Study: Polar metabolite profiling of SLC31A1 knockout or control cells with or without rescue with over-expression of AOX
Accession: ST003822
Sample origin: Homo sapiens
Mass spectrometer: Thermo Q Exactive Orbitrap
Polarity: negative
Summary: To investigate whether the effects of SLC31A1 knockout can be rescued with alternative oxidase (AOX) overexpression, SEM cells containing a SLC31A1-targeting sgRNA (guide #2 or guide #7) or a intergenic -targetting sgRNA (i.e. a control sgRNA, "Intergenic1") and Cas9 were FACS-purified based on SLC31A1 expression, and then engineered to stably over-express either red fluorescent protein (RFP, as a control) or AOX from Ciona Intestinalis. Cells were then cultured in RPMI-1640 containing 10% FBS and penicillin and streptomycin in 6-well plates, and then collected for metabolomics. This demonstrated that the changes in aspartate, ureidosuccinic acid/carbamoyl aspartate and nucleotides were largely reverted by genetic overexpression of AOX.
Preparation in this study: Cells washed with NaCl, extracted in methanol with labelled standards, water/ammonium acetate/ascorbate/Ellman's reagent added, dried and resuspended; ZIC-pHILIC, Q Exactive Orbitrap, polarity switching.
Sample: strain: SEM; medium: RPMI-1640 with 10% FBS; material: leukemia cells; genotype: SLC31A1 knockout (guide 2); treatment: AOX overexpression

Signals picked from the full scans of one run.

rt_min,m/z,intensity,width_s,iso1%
1.82,742.543,2.6e5,54,-
1.82,771.063,1.6e5,24,-
1.82,379.039,1.2e5,9,-
1.82,422.758,8.8e4,4,-
1.82,378.805,8.0e4,4,-
1.82,383.008,7.7e4,9,-
1.82,832.575,7.6e4,10,-
1.84,378.968,1.9e5,12,-
1.84,334.095,1.4e5,7,-
1.84,379.204,1.3e5,9,-
1.84,551.959,1.1e5,9,-
1.84,332.975,1.0e5,16,-
1.84,556.327,8.5e4,9,-
1.84,456.973,3.3e5,12,26
1.84,393.022,1.8e5,12,-
1.84,352.982,1.3e5,12,-
1.84,423.228,1.2e5,7,-
1.84,378.974,1.2e5,12,-
1.84,154.003,1.1e5,6,-
1.84,213.150,9.2e4,13,-
1.84,699.501,8.7e4,15,-
1.84,863.571,8.6e4,10,-
1.84,639.901,8.5e4,15,-
1.84,182.028,8.3e4,10,-
1.84,861.557,7.6e4,9,-
1.87,848.609,5.3e5,58,-
1.87,112.988,1.6e5,25,-
1.87,856.614,1.2e5,25,-
1.87,806.596,1.2e5,40,58
1.87,752.562,9.9e4,49,-
1.89,349.978,2.0e5,13,-
1.89,185.155,1.8e5,30,-
1.89,288.045,9.5e4,30,-
1.92,874.623,8.1e4,36,-
1.94,229.959,7.6e4,40,-
1.96,348.047,1.7e5,21,21
1.96,693.114,9.2e4,8,-
1.99,143.108,1.0e6,15,-
1.99,171.139,1.0e6,33,14
1.99,192.049,8.5e5,24,13
1.99,138.002,8.4e5,22,-
1.99,770.060,3.8e5,24,-
1.99,123.015,2.9e5,28,-
1.99,289.102,2.3e5,23,22
1.99,140.018,2.2e5,24,-
1.99,354.963,1.0e5,13,-
1.99,772.058,7.9e4,16,-
2.01,482.254,9.1e4,38,-
2.02,165.041,6.4e5,36,-
2.02,279.045,3.5e5,12,14
2.02,212.012,2.0e5,13,-
2.02,323.035,1.5e5,9,-
2.02,149.010,9.0e4,30,-
2.02,166.041,8.5e4,18,-
2.04,316.040,8.1e4,15,-
2.09,272.063,2.5e5,11,17
2.09,378.023,2.0e5,24,-
2.09,272.050,7.7e4,12,-
2.09,143.108,1.2e6,13,9
2.09,242.176,9.0e5,22,14
2.09,457.054,3.1e5,11,25
2.09,209.009,2.2e5,15,-
2.09,268.073,2.2e5,12,12
2.09,197.996,1.5e5,12,-
2.09,378.987,1.3e5,8,-
2.09,393.982,1.3e5,11,-
2.09,151.010,9.9e4,14,-
2.09,254.052,9.7e4,13,-
2.09,284.050,8.5e4,22,-
2.09,185.119,7.9e4,24,-
2.09,413.064,7.7e4,11,-
2.12,138.020,1.2e6,8,-
2.12,135.056,6.4e5,6,-
2.12,295.898,1.4e5,11,-
2.12,182.038,1.2e5,12,-
2.12,185.987,9.9e4,22,-
2.14,448.307,1.2e5,21,-
2.14,129.092,1.3e6,12,-
2.14,312.055,9.0e4,9,-
2.17,179.056,2.3e5,19,-
2.17,153.023,1.1e5,13,-
2.17,71.890,9.9e4,7,-
2.17,166.015,9.4e4,40,-
2.17,154.088,8.6e4,40,-
2.17,790.552,8.2e4,9,-
2.17,131.035,7.7e4,24,-
2.19,561.971,8.0e4,10,-
2.19,849.613,3.0e5,48,31
2.19,148.988,2.7e5,9,-
2.19,744.558,2.6e5,70,53
2.19,228.161,1.7e5,7,-
2.19,88.988,1.3e5,31,-
2.19,130.096,9.1e4,11,-
2.19,196.007,7.9e4,6,-
2.19,301.131,7.8e4,7,-
2.22,149.072,5.4e5,13,-
2.22,236.002,4.2e5,7,-
2.22,179.000,3.6e5,9,-
2.22,277.029,3.2e5,8,-
2.22,151.001,1.9e5,60,-
2.22,199.010,1.4e5,6,-
2.22,178.982,1.2e5,13,-
2.22,111.020,1.0e5,43,-
2.22,247.036,8.9e4,5,-
2.22,130.931,8.8e4,33,-
2.22,668.970,8.0e4,9,-
2.24,320.089,9.1e5,10,15
2.24,125.988,1.1e6,10,-
2.24,199.976,1.1e6,10,9
2.24,126.996,8.5e5,9,-
2.24,182.046,4.6e5,9,-
2.24,127.985,3.7e5,10,-
2.24,178.984,3.3e5,10,-
2.24,503.981,3.0e5,8,18
2.24,128.993,3.0e5,10,-
2.24,148.989,2.8e5,6,-
2.24,141.983,2.8e5,9,-
2.24,197.013,2.6e5,10,-
2.24,192.013,2.5e5,10,-
2.24,547.077,2.5e5,18,46
2.24,275.068,2.0e5,10,7
2.24,178.928,1.7e5,10,-
2.24,148.945,1.5e5,12,-
2.24,279.992,1.3e5,7,-
2.24,235.036,1.1e5,6,-
2.24,206.005,9.6e4,6,-
2.24,223.028,8.3e4,7,-
2.24,145.051,8.1e4,36,-
2.24,152.985,7.6e4,13,-
2.27,129.056,9.9e5,10,-
2.27,123.010,2.2e5,9,-
2.27,219.041,1.7e5,12,-
2.27,312.996,1.3e5,7,-
2.27,183.103,1.1e5,9,-
2.27,191.046,9.7e4,12,-
2.27,137.072,8.8e4,15,-
2.27,163.077,8.3e4,30,-
2.27,277.083,8.2e4,31,-
2.27,443.039,7.8e4,9,-
2.29,515.982,1.4e5,6,21
2.29,677.056,1.1e5,7,29
2.29,518.052,8.2e4,5,-
2.29,115.076,1.5e6,10,-
2.29,661.058,9.0e5,5,31
2.29,253.047,4.4e5,5,-
2.29,150.044,3.8e5,12,-
2.29,477.037,2.1e5,6,27
2.29,491.106,1.8e5,4,-
2.29,259.034,1.8e5,6,-
2.29,421.017,1.2e5,6,-
2.29,339.084,1.1e5,5,-
2.29,229.023,1.1e5,9,-
2.29,526.165,1.0e5,6,-
2.29,561.150,1.0e5,5,-
2.29,119.025,9.7e4,9,-
2.29,210.041,8.1e4,18,-
2.29,246.088,7.6e4,9,-
2.31,475.111,8.1e5,4,21
2.31,497.093,2.0e5,6,17
2.31,584.111,8.8e4,10,32
2.32,136.054,5.2e5,9,-
2.32,107.061,4.5e5,9,-
2.32,133.041,4.1e5,9,-
2.32,385.035,2.1e5,8,19
2.32,137.024,2.1e5,18,-
2.32,93.035,1.9e5,42,-
2.32,267.099,1.5e5,9,-
2.32,167.046,1.5e5,9,-
2.32,396.034,1.4e5,7,28
2.32,117.046,1.2e5,10,-
2.32,157.087,1.1e5,22,-
2.32,392.057,1.0e5,14,-
2.32,623.098,7.5e4,6,-
2.34,381.982,9.9e5,10,9
2.34,182.987,3.6e5,12,-
2.34,178.984,3.4e5,7,-
2.34,173.119,1.0e5,19,-
2.34,150.998,1.0e5,13,-
2.34,185.082,8.2e4,19,-
2.36,605.971,9.2e4,11,22
2.37,129.031,1.4e5,14,-
2.37,146.025,1.0e5,18,-
2.39,147.057,6.4e5,45,-
2.39,413.942,1.3e5,21,13
2.39,226.036,1.0e5,22,-
2.39,604.046,9.4e4,21,-
2.39,419.003,8.2e4,22,-
2.41,380.056,5.2e5,15,21
2.41,570.041,3.0e5,30,34
2.42,123.010,1.8e5,11,-
2.42,483.023,1.7e5,30,-
2.42,196.007,1.0e5,7,-
2.42,168.013,9.5e4,21,-
2.42,111.020,8.5e4,6,-
2.42,347.019,8.5e4,16,-
2.42,362.046,8.4e4,40,-
2.44,178.985,3.9e5,11,-
2.49,126.012,6.0e5,13,-
2.49,148.988,3.9e5,13,-
2.49,179.989,3.4e5,64,-
2.49,128.009,1.5e5,15,-
2.49,150.998,1.4e5,12,-
2.49,260.050,8.8e4,13,-
2.49,175.052,8.3e4,8,-
2.49,266.013,8.1e4,12,-
2.51,310.003,2.2e5,18,19
2.52,261.937,5.2e5,13,-
2.52,149.994,4.2e5,61,-
2.52,115.040,1.5e5,22,-
2.52,121.998,9.6e4,9,-
2.54,449.971,2.1e5,39,-
2.54,192.067,1.5e5,24,-
2.54,588.052,1.3e5,14,47
2.54,143.072,1.2e5,19,-
2.54,219.078,1.1e5,10,-
2.54,173.002,1.0e5,13,-
2.54,345.067,9.3e4,13,-
2.54,366.058,8.8e4,24,-
2.54,147.066,8.1e4,10,-
2.54,224.003,7.9e4,10,-
2.54,131.071,7.9e4,24,-
2.57,163.052,1.1e6,25,11
2.57,91.022,6.3e5,51,-
2.57,648.986,4.9e5,13,30
2.57,332.006,3.3e5,12,-
2.57,123.010,2.9e5,10,-
2.57,454.969,2.5e5,15,32
2.57,135.002,2.2e5,64,-
2.57,265.029,2.2e5,24,6
2.57,166.985,1.9e5,43,-
2.57,247.073,1.7e5,15,-
2.57,112.988,1.6e5,16,-
2.57,173.018,1.4e5,45,-
2.57,176.028,1.4e5,79,-
2.57,886.559,1.4e5,12,-
2.57,745.562,1.3e5,6,-
2.57,442.933,1.2e5,27,-
2.57,87.045,1.0e5,16,-
2.57,408.006,8.8e4,4,-
2.57,423.026,8.6e4,6,-
2.57,348.979,8.1e4,21,-
2.59,83.014,6.6e5,13,-
2.59,179.992,3.9e5,67,-
2.59,133.995,3.5e5,71,-
2.59,847.007,3.0e5,10,39
2.59,468.954,3.0e5,33,-
2.59,347.035,2.2e5,13,-
2.59,381.013,2.2e5,19,-
2.59,335.009,1.7e5,4,-
2.61,424.992,1.2e6,19,-
2.61,448.967,9.6e5,52,-
2.61,349.009,2.4e5,17,30
2.61,382.006,2.0e5,21,-
2.62,242.013,8.1e5,15,13
2.62,227.021,5.5e5,31,14
2.62,334.017,3.0e5,11,-
2.62,151.998,3.0e5,64,-
2.62,661.058,2.7e5,18,-
2.62,407.002,2.7e5,24,-
2.62,179.056,2.5e5,13,-
2.62,408.981,1.6e5,8,-
2.62,374.246,1.5e5,12,24
2.62,276.988,1.5e5,8,-
2.62,789.554,1.4e5,19,-
2.62,887.568,1.1e5,10,-
2.62,290.061,1.1e5,15,-
2.62,222.972,1.1e5,46,-
2.62,131.035,1.1e5,18,-
2.62,352.971,1.0e5,15,-
2.62,180.013,1.0e5,15,-
2.62,722.517,1.0e5,7,-
2.62,272.050,9.9e4,12,16
2.62,320.072,9.5e4,13,-
2.62,194.006,9.3e4,7,-
2.62,196.007,9.1e4,24,-
2.62,420.033,8.5e4,12,-
2.64,364.989,2.4e5,31,-
2.64,179.000,4.0e5,12,-
2.64,148.988,3.7e5,9,-
2.64,144.030,2.2e5,33,-
2.64,149.042,2.0e5,43,-
2.64,792.546,1.5e5,12,-
2.64,228.161,8.8e4,4,-
2.67,137.036,4.0e5,48,-
2.67,124.003,2.1e5,67,-
2.67,149.003,1.7e5,10,-
2.67,132.013,1.1e5,7,-
2.67,141.983,1.1e5,9,-
2.69,547.963,3.6e5,21,-
2.69,149.000,3.6e5,33,-
2.69,190.055,3.1e5,18,-
2.69,109.041,2.8e5,48,-
2.69,123.010,2.2e5,4,-
2.69,148.946,1.6e5,9,-
2.69,734.010,1.5e5,7,-
2.69,522.083,1.5e5,21,-
2.69,191.047,1.4e5,34,-
2.69,223.980,1.1e5,21,-
2.69,147.986,9.3e4,6,-
2.69,111.020,8.4e4,12,-
2.69,123.902,7.9e4,6,-
2.72,84.009,1.6e5,31,-
2.72,102.002,1.2e5,7,-
2.72,185.112,1.1e5,27,-
2.72,399.058,1.0e5,15,-
2.72,259.034,1.0e5,10,-
2.72,197.013,1.0e5,7,-
2.72,223.036,8.0e4,6,-
2.74,101.061,5.2e5,22,-
2.74,181.062,4.2e5,36,-
2.74,533.992,3.0e5,14,28
2.74,353.050,2.7e5,12,18
2.74,563.021,2.3e5,14,28
2.74,552.093,1.3e5,22,36
2.74,140.035,1.2e5,19,-
2.74,168.013,1.1e5,9,-
2.74,415.008,1.0e5,18,-
2.74,167.046,1.0e5,19,-
2.74,135.098,9.9e4,21,-
2.74,244.985,9.3e4,6,-
2.74,383.976,9.0e4,13,-
2.74,165.031,8.6e4,27,-
2.74,297.026,8.5e4,10,-
2.74,548.062,8.1e4,10,21
2.74,336.019,7.8e4,9,-
2.76,491.884,1.0e5,31,-
2.76,548.966,8.8e4,21,-
2.77,121.030,1.0e6,24,-
2.77,339.030,8.0e5,16,17
2.77,151.005,4.9e5,68,-
2.77,397.948,4.6e5,24,-
2.77,98.025,2.9e5,35,-
2.77,135.062,1.9e5,12,-
2.77,236.068,1.4e5,12,-
2.77,287.997,1.4e5,24,-
2.77,72.009,1.4e5,9,-
2.77,130.931,1.3e5,31,-
2.77,101.044,1.2e5,9,-
2.77,199.991,1.1e5,10,-
2.77,72.045,1.1e5,9,-
2.77,194.007,9.2e4,12,-
2.77,309.019,8.4e4,16,-
2.79,253.047,5.8e5,18,15
2.79,121.983,2.3e5,64,-
2.79,148.946,1.8e5,18,-
2.79,178.928,1.7e5,28,-
2.79,130.051,1.2e5,39,-
2.79,178.979,1.1e5,12,-
2.79,148.984,1.1e5,6,-
2.79,195.041,8.2e4,7,-
2.79,185.082,8.2e4,7,-
2.79,399.943,7.8e4,18,-
2.82,179.046,5.6e5,33,-
2.82,116.035,3.7e5,34,-
2.82,205.160,1.0e5,19,-
2.84,113.024,4.8e5,53,-
2.84,166.015,1.0e5,36,-
2.84,223.980,7.7e4,7,-
2.86,366.971,4.9e5,24,-
2.87,209.057,1.2e6,27,10
2.87,378.989,4.8e5,25,-
2.87,149.991,2.1e5,49,-
2.87,180.013,1.1e5,6,-
2.87,153.992,1.0e5,6,-
2.87,335.009,9.2e4,6,-
2.89,128.035,6.3e5,110,-
2.89,178.984,4.3e5,19,-
2.89,257.030,3.4e5,16,-
2.89,320.973,2.7e5,18,-
2.89,383.966,2.5e5,21,-
2.89,123.010,1.7e5,7,-
2.89,198.041,1.7e5,19,-
2.89,436.046,1.6e5,15,24
2.89,492.877,1.4e5,30,-
2.89,449.012,1.2e5,18,-
2.89,120.995,1.1e5,9,-
2.89,272.063,9.4e4,6,-
2.89,223.072,8.9e4,4,-
2.89,116.014,8.4e4,10,-
2.89,213.041,8.3e4,9,-
2.89,222.015,8.0e4,3,-
2.92,321.966,2.0e5,15,-
2.92,139.051,1.6e5,18,-
2.92,153.031,1.4e5,27,-
2.92,121.999,1.2e5,7,-
2.92,73.029,1.2e5,10,-
2.92,480.891,1.0e5,10,-
2.92,186.114,7.9e4,9,-
2.92,337.980,7.5e4,15,-
2.94,290.979,5.0e5,27,17
2.97,167.994,1.0e6,15,-
2.97,490.881,5.0e5,34,-
2.97,382.973,4.6e5,25,-
2.97,166.999,4.3e5,16,-
2.97,174.997,2.0e5,7,-
2.97,186.005,1.8e5,7,-
2.97,149.043,1.7e5,15,-
2.97,150.998,1.5e5,31,-
2.97,112.988,1.5e5,6,-
2.97,224.987,1.4e5,6,-
